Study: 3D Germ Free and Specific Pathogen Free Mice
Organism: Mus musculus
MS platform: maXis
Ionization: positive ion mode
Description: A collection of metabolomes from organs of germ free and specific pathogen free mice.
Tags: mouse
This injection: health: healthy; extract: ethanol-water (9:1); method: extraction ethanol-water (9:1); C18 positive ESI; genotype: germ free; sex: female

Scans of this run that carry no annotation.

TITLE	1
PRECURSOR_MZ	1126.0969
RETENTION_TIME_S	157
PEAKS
[144.0855, 0.09]
[188.0704, 0.67]
[188.0967, 0.15]
[189.0720, 0.13]
[205.0954, 1.00]
[206.0981, 0.09]
[274.0887, 0.10]
[302.2159, 0.12]
[813.4206, 0.09]
[922.0522, 0.13]

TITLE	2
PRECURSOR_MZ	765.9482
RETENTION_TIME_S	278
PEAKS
[337.2513, 0.08]
[462.2678, 1.00]
[463.2704, 0.38]
[464.2805, 0.19]
[480.2775, 0.80]
[481.2794, 0.23]
[498.2884, 0.88]
[499.2916, 0.23]
[516.2987, 0.47]
[517.3008, 0.18]

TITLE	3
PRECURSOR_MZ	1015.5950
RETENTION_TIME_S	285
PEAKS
[337.2537, 0.18]
[462.2665, 1.00]
[463.2703, 0.32]
[480.2769, 1.00]
[481.2812, 0.35]
[483.2750, 0.14]
[498.2868, 0.68]
[499.2874, 0.12]
[516.2969, 0.42]
[538.2791, 0.11]

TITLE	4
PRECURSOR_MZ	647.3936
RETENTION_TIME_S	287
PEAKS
[132.1039, 0.23]
[227.1432, 0.25]
[319.2434, 0.18]
[337.2602, 0.24]
[338.2614, 0.22]
[462.2666, 1.00]
[463.2622, 0.32]
[481.2792, 0.32]
[554.2424, 0.30]
[555.2510, 0.24]

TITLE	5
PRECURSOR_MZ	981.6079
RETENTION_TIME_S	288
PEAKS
[237.2273, 0.10]
[300.1530, 0.11]
[337.2542, 0.22]
[462.2672, 1.00]
[480.2784, 0.58]
[480.3405, 0.13]
[498.2875, 0.52]
[516.3004, 0.23]
[517.2943, 0.16]
[721.8384, 0.11]

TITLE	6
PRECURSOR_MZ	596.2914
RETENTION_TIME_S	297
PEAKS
[147.0416, 0.13]
[159.0887, 0.18]
[224.9773, 0.15]
[292.1584, 0.14]
[389.2222, 0.14]
[554.2338, 0.16]
[560.2894, 0.14]
[578.2859, 0.15]
[594.2805, 0.32]
[596.2881, 1.00]

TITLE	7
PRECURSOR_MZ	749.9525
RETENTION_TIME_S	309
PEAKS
[215.1843, 0.03]
[339.2623, 0.05]
[464.2829, 1.00]
[465.2842, 0.30]
[466.2853, 0.07]
[482.2914, 0.35]
[483.2946, 0.09]
[500.3005, 0.08]
[501.3137, 0.04]

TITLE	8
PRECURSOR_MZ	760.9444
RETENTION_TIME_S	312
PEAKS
[464.2818, 1.00]
[465.2880, 0.20]
[465.3236, 0.21]
[466.2784, 0.18]
[482.2940, 0.18]
[483.2919, 0.19]
[504.2701, 0.27]
[522.2833, 0.31]
[523.2869, 0.24]
[757.9280, 0.16]

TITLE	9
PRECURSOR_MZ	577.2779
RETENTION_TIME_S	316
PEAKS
[116.0766, 0.16]
[202.1072, 0.16]
[213.1686, 0.18]
[219.1746, 0.15]
[231.1738, 0.16]
[403.2335, 0.18]
[462.2967, 0.20]
[526.2925, 0.16]
[538.2455, 0.31]
[577.2790, 1.00]

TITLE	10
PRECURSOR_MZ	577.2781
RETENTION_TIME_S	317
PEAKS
[142.9379, 0.20]
[148.0024, 0.16]
[191.1205, 0.13]
[255.2160, 0.13]
[313.3475, 0.13]
[524.2864, 0.15]
[539.2961, 0.16]
[542.2888, 0.17]
[544.3118, 0.15]
[577.2785, 1.00]

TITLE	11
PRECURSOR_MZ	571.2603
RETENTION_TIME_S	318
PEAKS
[131.1194, 0.15]
[209.1790, 0.15]
[294.9579, 0.20]
[361.2444, 0.15]
[440.3218, 0.15]
[457.3272, 0.26]
[475.3363, 0.39]
[494.3546, 0.17]
[553.2449, 0.29]
[571.2601, 1.00]

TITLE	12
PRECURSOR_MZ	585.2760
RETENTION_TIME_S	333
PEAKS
[79.0531, 0.11]
[157.1342, 0.12]
[189.1689, 0.12]
[198.0246, 0.12]
[297.1211, 0.11]
[335.2402, 0.11]
[505.3209, 0.12]
[567.2640, 0.31]
[583.2557, 0.14]
[585.2775, 1.00]

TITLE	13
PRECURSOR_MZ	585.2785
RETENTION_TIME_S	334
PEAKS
[120.0660, 0.10]
[149.1378, 0.13]
[166.0638, 0.10]
[187.0289, 0.10]
[367.1785, 0.10]
[469.3116, 0.12]
[549.5051, 0.10]
[567.2715, 0.13]
[583.2586, 0.11]
[585.2757, 1.00]

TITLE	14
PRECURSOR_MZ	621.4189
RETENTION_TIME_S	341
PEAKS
[115.9588, 0.17]
[120.0790, 0.12]
[179.0711, 0.14]
[200.0860, 0.14]
[203.1740, 0.12]
[206.1629, 0.12]
[319.1663, 0.15]
[343.1679, 0.14]
[395.2859, 0.12]
[621.4176, 1.00]

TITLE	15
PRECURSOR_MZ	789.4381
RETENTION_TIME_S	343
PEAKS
[91.0366, 0.11]
[149.0720, 0.10]
[188.0822, 0.12]
[331.0655, 0.37]
[331.1268, 0.11]
[347.2043, 0.11]
[522.2418, 0.11]
[567.2736, 0.10]
[619.2620, 0.11]
[789.4364, 1.00]

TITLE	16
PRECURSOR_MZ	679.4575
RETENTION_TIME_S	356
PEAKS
[101.1064, 0.11]
[120.0854, 0.11]
[131.1172, 0.09]
[160.1208, 0.10]
[189.0840, 0.10]
[299.2065, 0.09]
[376.1837, 0.11]
[442.2256, 0.11]
[487.2683, 0.10]
[679.4543, 1.00]

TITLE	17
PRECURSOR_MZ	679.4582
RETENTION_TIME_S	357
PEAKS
[110.0737, 0.14]
[115.9565, 0.14]
[184.1418, 0.15]
[259.0920, 0.12]
[351.2683, 0.13]
[353.0551, 0.14]
[421.0233, 0.14]
[487.8791, 0.13]
[523.2597, 0.12]
[679.4608, 1.00]

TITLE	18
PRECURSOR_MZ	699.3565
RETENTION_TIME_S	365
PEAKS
[253.0548, 0.12]
[287.1740, 0.10]
[333.1803, 0.30]
[337.1662, 0.10]
[355.0940, 0.10]
[365.1089, 0.11]
[464.6975, 0.12]
[474.2560, 0.11]
[587.3466, 0.13]
[699.3551, 1.00]

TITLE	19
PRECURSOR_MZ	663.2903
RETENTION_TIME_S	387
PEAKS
[98.9799, 0.10]
[146.9777, 0.10]
[155.0116, 0.10]
[205.0854, 0.12]
[227.0426, 0.13]
[229.0460, 0.11]
[234.9729, 0.10]
[337.2709, 1.00]
[338.2759, 0.39]
[339.2793, 0.12]

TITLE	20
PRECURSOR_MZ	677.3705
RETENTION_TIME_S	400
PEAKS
[273.1386, 0.11]
[315.2751, 0.10]
[347.1043, 0.09]
[493.2859, 0.11]
[495.3808, 0.11]
[515.3166, 0.25]
[603.2944, 0.10]
[616.1762, 0.27]
[675.3001, 0.10]
[677.3695, 1.00]

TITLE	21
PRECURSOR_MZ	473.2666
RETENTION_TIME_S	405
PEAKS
[120.9697, 0.11]
[145.9969, 0.10]
[195.0034, 0.11]
[313.2735, 0.26]
[353.2639, 0.09]
[415.2220, 0.19]
[433.2307, 1.00]
[434.2308, 0.19]
[449.1948, 0.09]
[467.2026, 0.09]

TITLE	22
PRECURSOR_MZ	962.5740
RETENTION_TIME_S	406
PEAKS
[313.2755, 0.30]
[436.2809, 0.21]
[446.2608, 0.13]
[454.2911, 1.00]
[454.3506, 0.19]
[455.3006, 0.19]
[496.3389, 0.41]
[518.3207, 0.33]
[518.4015, 0.15]
[519.3361, 0.11]

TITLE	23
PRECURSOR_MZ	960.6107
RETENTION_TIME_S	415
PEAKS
[232.1482, 0.06]
[339.2894, 0.22]
[340.2896, 0.09]
[439.2927, 0.08]
[462.2987, 0.28]
[480.3085, 1.00]
[481.3122, 0.40]
[482.3130, 0.06]
[518.3235, 0.06]
[522.3494, 0.16]

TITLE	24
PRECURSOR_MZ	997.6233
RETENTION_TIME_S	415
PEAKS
[104.1063, 0.28]
[229.1564, 0.11]
[427.9633, 0.12]
[480.3124, 0.13]
[496.3362, 0.21]
[502.2850, 0.13]
[518.3231, 0.54]
[519.3205, 0.16]
[522.3545, 1.00]
[523.3533, 0.31]

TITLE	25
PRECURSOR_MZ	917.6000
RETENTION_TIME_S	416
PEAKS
[193.7872, 0.17]
[284.2944, 0.20]
[308.3079, 0.19]
[339.2874, 0.44]
[438.2949, 0.37]
[439.2975, 0.30]
[462.3028, 0.30]
[480.3060, 1.00]
[481.3106, 0.64]
[544.3395, 0.25]

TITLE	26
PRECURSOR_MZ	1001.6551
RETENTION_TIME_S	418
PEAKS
[104.1066, 0.03]
[184.0728, 0.05]
[480.3443, 0.04]
[482.3576, 0.11]
[483.3555, 0.03]
[518.3243, 0.04]
[522.3550, 1.00]
[523.3577, 0.32]
[524.3588, 0.08]
[544.3375, 0.03]

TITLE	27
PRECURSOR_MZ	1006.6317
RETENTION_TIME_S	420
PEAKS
[104.1075, 0.05]
[184.0761, 0.05]
[504.3455, 0.05]
[522.3536, 1.00]
[522.4394, 0.07]
[523.3546, 0.33]
[524.3625, 0.12]
[544.3481, 0.07]
[643.3347, 0.05]
[1003.7069, 0.09]

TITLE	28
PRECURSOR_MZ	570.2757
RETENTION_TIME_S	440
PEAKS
[123.0421, 0.21]
[185.1035, 0.15]
[214.9922, 0.14]
[228.9756, 0.14]
[465.2376, 0.47]
[466.2389, 0.51]
[483.2416, 1.00]
[484.2418, 0.28]
[484.3190, 0.14]
[527.2282, 0.14]

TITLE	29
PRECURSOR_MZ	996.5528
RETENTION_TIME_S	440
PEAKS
[184.0719, 0.21]
[227.1714, 0.14]
[443.2528, 0.21]
[471.2415, 0.21]
[471.3416, 0.17]
[487.2767, 0.21]
[546.2662, 0.13]
[546.3514, 0.67]
[548.2934, 1.00]
[549.2938, 0.34]

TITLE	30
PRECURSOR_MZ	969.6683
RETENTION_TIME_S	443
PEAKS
[341.3049, 0.45]
[342.3099, 0.33]
[465.3136, 0.33]
[466.3180, 0.18]
[482.3237, 0.90]
[483.3265, 1.00]
[484.3307, 0.92]
[485.3348, 0.26]
[524.3723, 0.18]
[969.6732, 0.26]

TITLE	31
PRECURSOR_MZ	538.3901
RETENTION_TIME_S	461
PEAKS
[104.1059, 0.29]
[104.1229, 0.15]
[125.0014, 0.13]
[165.8102, 0.13]
[184.0724, 1.00]
[185.0738, 0.25]
[337.2027, 0.13]
[355.3243, 0.41]
[355.3976, 0.13]
[393.2292, 0.13]

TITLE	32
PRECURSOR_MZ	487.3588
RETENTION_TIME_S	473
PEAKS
[109.0998, 0.09]
[127.0184, 0.10]
[131.0012, 0.08]
[167.0564, 0.07]
[183.0375, 0.07]
[259.0473, 0.07]
[326.1969, 0.06]
[367.1924, 0.12]
[439.2252, 0.08]
[487.3589, 1.00]

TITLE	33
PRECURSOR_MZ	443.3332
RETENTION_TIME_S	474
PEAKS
[109.1061, 0.09]
[123.0487, 0.10]
[147.1178, 0.08]
[169.0691, 0.11]
[185.8208, 0.09]
[332.9669, 0.11]
[371.7898, 0.10]
[440.6971, 0.09]
[441.2924, 0.11]
[443.3332, 1.00]

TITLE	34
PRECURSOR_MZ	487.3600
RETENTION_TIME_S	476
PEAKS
[164.9947, 0.11]
[185.0117, 0.10]
[221.1153, 0.13]
[317.2126, 0.13]
[320.1260, 0.11]
[328.0957, 0.10]
[341.1861, 0.13]
[399.2518, 0.12]
[485.2576, 0.13]
[487.3566, 1.00]

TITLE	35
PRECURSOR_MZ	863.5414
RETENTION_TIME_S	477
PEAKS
[178.9302, 0.08]
[311.2330, 0.08]
[425.2608, 0.24]
[461.2631, 1.00]
[462.2696, 0.33]
[479.2596, 0.11]
[483.2433, 0.19]
[484.2470, 0.21]
[674.5985, 0.09]
[809.6900, 0.08]

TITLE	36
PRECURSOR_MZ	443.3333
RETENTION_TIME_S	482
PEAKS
[97.1071, 0.11]
[165.0558, 0.11]
[166.1071, 0.12]
[197.1331, 0.11]
[212.0611, 0.12]
[219.0154, 0.10]
[285.0901, 0.13]
[326.2147, 0.11]
[336.9468, 0.10]
[443.3321, 1.00]

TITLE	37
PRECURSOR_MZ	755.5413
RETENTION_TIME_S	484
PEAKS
[184.0726, 0.27]
[204.8918, 0.12]
[208.0681, 0.11]
[209.1246, 0.17]
[341.2078, 0.11]
[370.9013, 0.12]
[377.2636, 0.43]
[398.2646, 0.18]
[401.2646, 1.00]
[402.2696, 0.66]

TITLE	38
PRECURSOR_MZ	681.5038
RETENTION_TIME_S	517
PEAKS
[111.0585, 0.04]
[325.2119, 1.00]
[326.2147, 0.33]
[357.2292, 0.04]
[379.2818, 0.13]
[380.2807, 0.06]
[381.2959, 0.06]
[384.1807, 0.04]
[455.2466, 0.04]
[679.4304, 0.05]

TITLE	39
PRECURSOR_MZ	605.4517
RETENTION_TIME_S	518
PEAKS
[109.1022, 0.10]
[184.0732, 0.10]
[256.8419, 0.08]
[325.2109, 1.00]
[326.2149, 0.38]
[327.2163, 0.09]
[342.2080, 0.10]
[377.2766, 0.09]
[603.4129, 0.12]
[603.4354, 0.14]

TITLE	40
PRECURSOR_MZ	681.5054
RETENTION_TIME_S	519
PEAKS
[167.0003, 0.09]
[183.1483, 0.08]
[207.1434, 0.10]
[323.2491, 0.12]
[325.2111, 1.00]
[326.2139, 0.21]
[327.2290, 0.11]
[379.2805, 0.10]
[381.2808, 0.09]
[383.8691, 0.07]

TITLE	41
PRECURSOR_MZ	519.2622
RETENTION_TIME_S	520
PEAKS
[101.0447, 0.10]
[157.0249, 0.11]
[184.0722, 0.10]
[193.0909, 0.10]
[225.1629, 0.10]
[251.0494, 0.13]
[308.1221, 0.10]
[313.3059, 0.12]
[363.1702, 0.13]
[519.2599, 1.00]

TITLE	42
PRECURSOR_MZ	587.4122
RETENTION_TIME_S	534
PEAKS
[151.1129, 0.12]
[169.0381, 0.19]
[227.1384, 0.12]
[263.0395, 0.12]
[299.0520, 0.14]
[311.2993, 0.13]
[411.3489, 0.12]
[465.2417, 0.12]
[469.2550, 0.13]
[587.4128, 1.00]

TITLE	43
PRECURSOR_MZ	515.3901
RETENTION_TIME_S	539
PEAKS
[169.1545, 0.14]
[189.1662, 0.12]
[190.9749, 0.22]
[206.9371, 0.12]
[244.1725, 0.13]
[274.2734, 0.12]
[301.2977, 0.12]
[355.2552, 0.21]
[507.2826, 0.12]
[515.3860, 1.00]

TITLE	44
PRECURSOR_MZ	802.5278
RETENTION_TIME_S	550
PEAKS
[126.0208, 0.78]
[184.0734, 0.98]
[300.1324, 0.21]
[337.2504, 0.42]
[355.2594, 0.61]
[462.2727, 0.58]
[463.2716, 0.25]
[464.2786, 0.23]
[480.2801, 1.00]
[802.5320, 0.26]

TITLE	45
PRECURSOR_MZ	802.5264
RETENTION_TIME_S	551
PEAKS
[126.0216, 0.29]
[159.1154, 0.18]
[161.1286, 0.21]
[184.0733, 0.50]
[337.2482, 0.22]
[374.2728, 0.17]
[427.1552, 0.13]
[462.2645, 0.63]
[463.2702, 0.19]
[480.2748, 1.00]

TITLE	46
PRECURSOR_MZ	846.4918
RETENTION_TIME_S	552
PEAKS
[87.0414, 0.21]
[184.0690, 0.20]
[333.0067, 0.18]
[377.7932, 0.21]
[389.3360, 0.20]
[511.5713, 0.19]
[542.2577, 0.22]
[542.2959, 0.30]
[657.3461, 0.18]
[846.4976, 1.00]

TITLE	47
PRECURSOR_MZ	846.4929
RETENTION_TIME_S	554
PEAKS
[133.0882, 0.15]
[191.9761, 0.16]
[195.1482, 0.16]
[319.2159, 0.17]
[389.3715, 0.15]
[468.2479, 0.18]
[542.2546, 0.28]
[543.2641, 0.21]
[685.9263, 0.15]
[846.4889, 1.00]

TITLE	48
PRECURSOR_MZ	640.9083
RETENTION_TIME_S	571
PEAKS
[87.0421, 0.36]
[116.0742, 0.26]
[183.2122, 0.23]
[244.0757, 0.23]
[261.1725, 0.32]
[283.2168, 0.22]
[316.2072, 0.32]
[397.2514, 0.25]
[599.4717, 0.28]
[640.9075, 1.00]

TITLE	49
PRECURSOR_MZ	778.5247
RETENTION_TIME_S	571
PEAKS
[110.9387, 0.10]
[126.0205, 0.31]
[184.0722, 1.00]
[337.2505, 0.13]
[417.9949, 0.10]
[462.2705, 0.25]
[463.2727, 0.17]
[480.2768, 0.28]
[481.2794, 0.10]
[663.4572, 0.10]

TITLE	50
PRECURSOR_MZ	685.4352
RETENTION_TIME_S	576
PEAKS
[215.1730, 0.02]
[409.7502, 0.02]
[489.4924, 0.02]
[509.1469, 0.02]
[609.4029, 0.02]
[610.4102, 0.02]
[651.5598, 0.02]
[683.3574, 0.03]
[683.4710, 0.02]
[685.4360, 1.00]

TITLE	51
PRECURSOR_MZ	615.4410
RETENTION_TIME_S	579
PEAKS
[117.0937, 0.12]
[177.1712, 0.12]
[198.1977, 0.11]
[307.2263, 0.10]
[349.2813, 0.11]
[410.0230, 0.10]
[486.3343, 0.10]
[600.4944, 0.11]
[613.4281, 0.23]
[615.4411, 1.00]

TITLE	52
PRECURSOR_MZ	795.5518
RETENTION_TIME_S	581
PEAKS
[126.0202, 0.32]
[148.0041, 0.43]
[184.0722, 0.32]
[462.2674, 0.78]
[480.2799, 1.00]
[481.2776, 0.32]
[502.2640, 0.58]
[651.5339, 0.40]
[652.5458, 0.47]
[663.4495, 0.37]

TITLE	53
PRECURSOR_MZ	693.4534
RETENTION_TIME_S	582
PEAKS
[184.0773, 0.13]
[407.2072, 0.13]
[437.2128, 0.18]
[451.3102, 0.12]
[505.3500, 0.21]
[551.5430, 0.14]
[607.4099, 0.13]
[608.3835, 0.15]
[691.4489, 0.34]
[693.4553, 1.00]

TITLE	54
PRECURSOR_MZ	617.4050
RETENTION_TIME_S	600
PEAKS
[115.0890, 0.15]
[157.1199, 0.21]
[221.1415, 0.17]
[342.7735, 0.14]
[343.0753, 0.14]
[613.9849, 0.14]
[615.4383, 0.17]
[615.4812, 0.20]
[615.5711, 0.26]
[617.4057, 1.00]

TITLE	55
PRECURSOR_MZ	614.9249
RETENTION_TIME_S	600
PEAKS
[157.1189, 1.00]
[159.1363, 0.41]
[165.1145, 0.36]
[233.1816, 0.41]
[263.1618, 0.39]
[305.2402, 0.44]
[331.2713, 0.37]
[485.3417, 0.36]
[611.3869, 0.48]
[612.3875, 0.45]

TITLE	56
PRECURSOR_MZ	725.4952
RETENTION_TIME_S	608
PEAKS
[87.0438, 0.11]
[200.1210, 0.11]
[229.1384, 0.09]
[258.1632, 0.13]
[287.1853, 0.07]
[377.2566, 0.08]
[685.4330, 1.00]
[686.4393, 0.44]
[687.4437, 0.08]
[725.4976, 0.09]

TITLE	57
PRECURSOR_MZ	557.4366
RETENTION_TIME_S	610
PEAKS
[111.1233, 0.16]
[117.0875, 0.14]
[139.8508, 0.13]
[184.9143, 0.13]
[312.8271, 0.14]
[315.8192, 0.13]
[377.0367, 0.13]
[537.3593, 0.14]
[555.3806, 0.14]
[557.4393, 1.00]

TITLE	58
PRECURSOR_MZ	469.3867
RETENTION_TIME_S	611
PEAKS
[95.0866, 0.08]
[110.0323, 0.07]
[128.1414, 0.07]
[140.9604, 0.07]
[155.0953, 0.07]
[249.8055, 0.11]
[319.2946, 0.09]
[342.3072, 0.09]
[387.2609, 0.07]
[469.3835, 1.00]

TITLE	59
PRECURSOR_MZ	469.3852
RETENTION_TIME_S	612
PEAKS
[80.9431, 0.10]
[121.1028, 0.13]
[149.1353, 0.10]
[270.2227, 0.11]
[334.2816, 0.12]
[429.1769, 0.10]
[466.8040, 0.11]
[467.2551, 0.10]
[467.3737, 0.12]
[469.3835, 1.00]

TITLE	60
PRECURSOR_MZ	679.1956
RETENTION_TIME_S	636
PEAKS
[87.0397, 0.24]
[142.9381, 1.00]
[211.0958, 0.18]
[264.8460, 0.27]
[296.9078, 0.16]
[511.2711, 0.15]
[521.3345, 0.15]
[676.9528, 0.23]
[677.4057, 0.65]
[677.4941, 0.16]

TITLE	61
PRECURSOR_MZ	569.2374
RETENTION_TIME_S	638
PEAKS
[103.0444, 0.16]
[164.9207, 1.00]
[166.9179, 0.17]
[230.0354, 0.15]
[232.9206, 0.16]
[282.2941, 0.18]
[283.2838, 0.21]
[287.2692, 0.16]
[310.3107, 0.19]
[313.1923, 0.17]

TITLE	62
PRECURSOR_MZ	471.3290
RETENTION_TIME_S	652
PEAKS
[80.9483, 0.13]
[149.0210, 0.20]
[202.1182, 0.12]
[239.0862, 0.10]
[270.0688, 0.10]
[270.9712, 0.10]
[336.1081, 0.11]
[359.2147, 0.14]
[437.2318, 0.12]
[471.3297, 1.00]

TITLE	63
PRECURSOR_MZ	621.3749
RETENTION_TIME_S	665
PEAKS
[116.9990, 0.22]
[164.9201, 0.17]
[313.1802, 0.22]
[553.3867, 0.29]
[554.3883, 0.18]
[573.3697, 0.23]
[574.3694, 0.15]
[595.4339, 0.16]
[618.4501, 0.16]
[619.3633, 1.00]

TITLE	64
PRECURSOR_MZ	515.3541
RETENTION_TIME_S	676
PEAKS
[110.1067, 0.09]
[120.0066, 0.10]
[190.0138, 0.09]
[261.1429, 0.10]
[284.2608, 0.14]
[288.1787, 0.09]
[309.8127, 0.09]
[313.1104, 0.10]
[456.1689, 0.10]
[515.3499, 1.00]

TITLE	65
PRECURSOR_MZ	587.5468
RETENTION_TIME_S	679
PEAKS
[125.0990, 0.13]
[163.0114, 0.12]
[165.9304, 0.11]
[196.8597, 0.14]
[216.9200, 0.15]
[216.9610, 0.11]
[368.0240, 0.11]
[375.9486, 0.11]
[584.3738, 0.12]
[587.5466, 1.00]

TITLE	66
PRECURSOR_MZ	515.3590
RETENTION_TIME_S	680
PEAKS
[172.1025, 0.13]
[176.0677, 0.16]
[179.0267, 0.13]
[184.1079, 0.12]
[215.9445, 0.14]
[371.2211, 0.13]
[382.8312, 0.14]
[449.2075, 0.13]
[513.4151, 0.17]
[515.3591, 1.00]

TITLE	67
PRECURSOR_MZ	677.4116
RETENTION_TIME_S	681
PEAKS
[142.9381, 0.15]
[148.0359, 0.14]
[162.0494, 0.13]
[176.1393, 0.13]
[213.1232, 0.17]
[242.8523, 0.14]
[545.0292, 0.16]
[632.4139, 0.13]
[675.4489, 0.22]
[677.4116, 1.00]

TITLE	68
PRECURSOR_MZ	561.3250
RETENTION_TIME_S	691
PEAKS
[142.9425, 0.17]
[151.0175, 0.15]
[218.9155, 0.15]
[286.9831, 0.13]
[289.1728, 0.14]
[369.2262, 0.13]
[421.3266, 0.15]
[559.3810, 0.81]
[559.5181, 1.00]
[561.3251, 0.70]

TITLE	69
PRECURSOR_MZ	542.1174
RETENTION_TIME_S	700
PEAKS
[178.1148, 0.34]
[190.9063, 0.39]
[205.0570, 0.35]
[270.9716, 0.36]
[311.2953, 0.33]
[418.0507, 0.56]
[482.2670, 0.32]
[533.9318, 0.46]
[540.5318, 0.53]
[542.1213, 1.00]

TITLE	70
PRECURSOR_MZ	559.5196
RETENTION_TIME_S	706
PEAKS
[158.9646, 0.33]
[218.9196, 0.19]
[264.2690, 0.82]
[282.2851, 0.21]
[309.1191, 0.19]
[377.2345, 0.15]
[507.8392, 0.16]
[515.3220, 0.28]
[557.3390, 0.17]
[559.5173, 1.00]

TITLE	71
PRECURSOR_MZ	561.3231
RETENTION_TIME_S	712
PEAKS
[82.9438, 0.18]
[90.9757, 0.20]
[226.9539, 0.24]
[268.9623, 0.19]
[307.1705, 0.19]
[515.3073, 0.24]
[559.3836, 0.71]
[559.4676, 0.19]
[559.5159, 1.00]
[561.3253, 0.88]

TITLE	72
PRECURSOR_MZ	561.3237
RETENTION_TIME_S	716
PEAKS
[162.0482, 0.28]
[162.9986, 0.15]
[176.0654, 0.16]
[430.1567, 0.17]
[469.3232, 0.15]
[474.3839, 0.16]
[515.3154, 0.18]
[559.3777, 1.00]
[559.5160, 0.49]
[561.3198, 0.90]

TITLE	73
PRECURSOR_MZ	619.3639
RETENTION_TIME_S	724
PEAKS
[134.9989, 0.08]
[146.9339, 0.08]
[161.0173, 0.10]
[216.9225, 0.16]
[297.1499, 0.08]
[519.4053, 0.11]
[534.9963, 0.09]
[616.5972, 0.08]
[617.3957, 0.15]
[619.3616, 1.00]

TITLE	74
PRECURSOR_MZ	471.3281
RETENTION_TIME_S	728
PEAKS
[103.0344, 0.13]
[139.1112, 0.13]
[161.0958, 0.14]
[162.0505, 0.11]
[164.0256, 0.16]
[305.7128, 0.14]
[331.9918, 0.11]
[385.1778, 0.11]
[413.2135, 0.13]
[471.3312, 1.00]

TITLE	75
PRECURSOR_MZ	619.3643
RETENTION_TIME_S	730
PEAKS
[50.0748, 0.16]
[200.9505, 0.17]
[216.9205, 0.31]
[229.9336, 0.20]
[243.9400, 0.17]
[244.1636, 0.17]
[342.8260, 0.20]
[616.5753, 0.17]
[617.3965, 0.16]
[619.3688, 1.00]

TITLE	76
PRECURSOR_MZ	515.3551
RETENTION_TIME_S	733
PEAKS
[82.9422, 0.14]
[97.8944, 0.15]
[181.9475, 0.14]
[252.0314, 0.17]
[256.2600, 0.16]
[279.9718, 0.15]
[327.1601, 0.16]
[381.8032, 0.17]
[385.8340, 0.17]
[515.3561, 1.00]

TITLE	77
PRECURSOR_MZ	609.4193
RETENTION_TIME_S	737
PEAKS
[158.9743, 0.12]
[159.9709, 0.13]
[200.9539, 0.29]
[216.9505, 0.15]
[355.2381, 0.13]
[374.9647, 0.13]
[376.6718, 0.12]
[589.3130, 0.13]
[592.3813, 0.12]
[609.4220, 1.00]

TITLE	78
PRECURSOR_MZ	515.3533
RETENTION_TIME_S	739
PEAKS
[90.9797, 0.15]
[120.9824, 0.14]
[163.0013, 0.17]
[166.1251, 0.14]
[176.0618, 0.47]
[231.0920, 0.17]
[240.9680, 0.19]
[283.2621, 0.22]
[470.3176, 0.19]
[515.3525, 1.00]

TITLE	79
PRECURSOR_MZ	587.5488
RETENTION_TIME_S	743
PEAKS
[90.9741, 0.18]
[135.0063, 0.29]
[190.9036, 0.16]
[216.9240, 0.25]
[226.9553, 0.17]
[249.9341, 0.17]
[291.9075, 0.17]
[585.3409, 0.19]
[585.5389, 0.20]
[587.5477, 1.00]

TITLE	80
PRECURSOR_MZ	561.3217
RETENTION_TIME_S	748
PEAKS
[226.9521, 0.13]
[309.0154, 0.14]
[334.1418, 0.18]
[494.9673, 0.14]
[508.3596, 0.16]
[515.3156, 0.24]
[559.3757, 1.00]
[559.4135, 0.26]
[559.5122, 0.71]
[561.3231, 0.63]

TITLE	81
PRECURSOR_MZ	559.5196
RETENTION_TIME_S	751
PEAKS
[80.9484, 0.31]
[148.9251, 0.38]
[150.9248, 0.31]
[158.9667, 0.31]
[163.0013, 0.31]
[216.9232, 0.34]
[226.9497, 0.86]
[309.0517, 0.28]
[371.1732, 0.30]
[559.5161, 1.00]

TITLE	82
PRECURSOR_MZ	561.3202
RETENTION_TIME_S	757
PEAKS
[135.0007, 0.14]
[184.8879, 0.19]
[184.9780, 0.18]
[370.2217, 0.15]
[475.3824, 0.15]
[516.3023, 0.18]
[524.8541, 0.16]
[559.3748, 0.60]
[559.5101, 0.71]
[561.3218, 1.00]

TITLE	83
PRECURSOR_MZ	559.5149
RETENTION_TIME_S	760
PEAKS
[99.0776, 0.13]
[176.0665, 0.11]
[203.1590, 0.11]
[216.8198, 0.13]
[218.1155, 0.11]
[226.9518, 0.29]
[321.1426, 0.11]
[352.8871, 0.17]
[555.0381, 0.12]
[559.5132, 1.00]

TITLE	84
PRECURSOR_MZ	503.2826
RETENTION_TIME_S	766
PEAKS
[161.0659, 0.18]
[168.0860, 0.21]
[244.1231, 0.17]
[389.1956, 0.20]
[398.9304, 0.21]
[457.2716, 0.27]
[458.2812, 0.20]
[499.1407, 0.18]
[501.3791, 0.18]
[503.2881, 1.00]

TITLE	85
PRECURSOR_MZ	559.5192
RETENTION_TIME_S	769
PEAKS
[158.9638, 0.25]
[218.9249, 0.11]
[226.9546, 0.26]
[250.9726, 0.10]
[364.0090, 0.10]
[421.2379, 0.11]
[426.9239, 0.10]
[478.8426, 0.12]
[557.4841, 0.10]
[559.5162, 1.00]

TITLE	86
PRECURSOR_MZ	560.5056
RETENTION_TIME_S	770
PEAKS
[148.9821, 0.24]
[184.8908, 0.20]
[259.9598, 0.20]
[264.2670, 0.32]
[324.8840, 0.22]
[336.9979, 0.20]
[457.2919, 0.22]
[491.4198, 0.21]
[558.4167, 0.20]
[560.5078, 1.00]

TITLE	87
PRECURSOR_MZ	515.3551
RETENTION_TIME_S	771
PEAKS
[172.9788, 0.13]
[176.0658, 0.31]
[243.9427, 0.13]
[256.2695, 0.16]
[269.0733, 0.12]
[349.1180, 0.13]
[381.8021, 0.11]
[469.3247, 0.11]
[513.5154, 0.19]
[515.3544, 1.00]

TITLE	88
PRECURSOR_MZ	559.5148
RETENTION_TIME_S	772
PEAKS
[87.0468, 0.19]
[158.9656, 0.14]
[170.9686, 0.17]
[184.8867, 0.14]
[216.9272, 0.14]
[226.1144, 0.16]
[226.9509, 0.36]
[307.9895, 0.13]
[515.3077, 0.18]
[559.5173, 1.00]

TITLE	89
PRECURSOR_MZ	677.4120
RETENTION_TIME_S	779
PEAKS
[233.1793, 0.13]
[357.2330, 0.09]
[430.2737, 0.12]
[502.4150, 0.11]
[537.3914, 0.38]
[538.3992, 0.14]
[540.3997, 0.12]
[621.0208, 0.09]
[675.4391, 0.16]
[677.4103, 1.00]

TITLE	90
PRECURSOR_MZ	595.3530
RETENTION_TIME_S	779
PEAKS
[80.9503, 0.18]
[87.0416, 0.18]
[89.0636, 0.15]
[179.1432, 0.16]
[356.3506, 0.21]
[537.3140, 0.20]
[537.3956, 1.00]
[538.3960, 0.42]
[539.3926, 0.19]
[593.4886, 0.23]

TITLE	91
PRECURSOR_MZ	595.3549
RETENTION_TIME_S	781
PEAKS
[206.1063, 0.14]
[310.3190, 0.15]
[391.1516, 0.16]
[531.4692, 0.14]
[537.3964, 1.00]
[538.3983, 0.21]
[551.4462, 0.16]
[553.1794, 0.14]
[577.5768, 0.15]
[593.6918, 0.14]

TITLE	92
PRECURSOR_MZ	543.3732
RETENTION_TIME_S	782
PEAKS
[218.9898, 0.13]
[327.2114, 0.12]
[329.1127, 0.13]
[485.4341, 0.12]
[509.1484, 0.09]
[510.1581, 0.11]
[540.3984, 1.00]
[540.5397, 0.11]
[541.1276, 0.13]
[541.3971, 0.19]

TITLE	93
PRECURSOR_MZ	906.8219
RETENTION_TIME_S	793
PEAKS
[158.9638, 0.14]
[226.9488, 0.47]
[362.9244, 1.00]
[372.1148, 0.11]
[430.9121, 0.69]
[498.8938, 0.34]
[530.8844, 0.12]
[566.8827, 0.14]
[567.8904, 0.11]
[634.8649, 0.13]

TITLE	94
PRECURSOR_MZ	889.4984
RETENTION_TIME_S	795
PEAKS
[158.9617, 0.19]
[226.8776, 0.17]
[226.9512, 0.40]
[312.9074, 0.19]
[416.9229, 0.18]
[456.4420, 0.21]
[505.2283, 1.00]
[506.2338, 0.44]
[546.7579, 0.17]
[889.5053, 0.17]
